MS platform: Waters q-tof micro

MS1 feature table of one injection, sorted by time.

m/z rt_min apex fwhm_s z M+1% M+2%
398.327 0.91 9.3e3 4 1 27 -
448.342 0.93 2.8e3 3 - - -
249.113 0.93 2.0e3 3 1 16 -
534.285 0.94 4.3e3 3 1 42 -
547.279 0.94 1.5e3 3 - - -
369.170 0.94 2.9e3 4 - - -
383.149 0.94 1.5e3 2 - - -
105.070 0.94 1.8e3 3 - - -
494.324 0.95 3.2e3 4 - - -
228.269 0.96 6.4e3 3 1 14 -
329.317 0.96 1.6e3 2 - - -
424.344 0.97 3.1e3 5 1 35 -
338.347 0.97 1.5e3 2 - - -
332.331 0.97 4.3e3 3 1 22 -
217.036 0.98 1.4e3 3 - - -
329.161 0.98 2.2e3 3 - - -
403.235 0.98 1.8e3 3 1 29 -
425.215 0.98 7.0e3 3 1 24 -
441.189 0.99 7.0e3 3 - - -
361.224 0.99 1.4e3 3 - - -
185.082 0.99 1.9e3 2 - - -
520.341 1.01 2.4e3 3 - - -
185.118 1.03 6.1e3 3 1 8 -
327.382 1.03 3.7e3 4 1 12 -
288.291 1.04 1.9e3 3 1 27 -
309.205 1.04 1.6e3 3 - - -
445.634 1.04 1.5e3 4 - - -
466.328 1.09 1.5e3 2 - - -
496.421 1.10 2.4e3 3 1 25 -
540.446 1.10 2.2e3 3 - - -
584.473 1.10 1.5e3 3 - - -
732.546 1.12 1.8e3 3 1 45 -
688.521 1.13 2.8e3 2 1 38 -
338.341 1.13 1.5e3 6 1 38 -
644.496 1.15 4.1e3 3 1 27 8
228.233 1.15 3.6e3 3 1 19 -
280.097 1.15 3.4e3 4 1 21 -
523.362 1.16 2.0e3 3 - - -
600.468 1.17 4.4e3 3 1 31 12
518.318 1.18 1.4e3 1 - - -
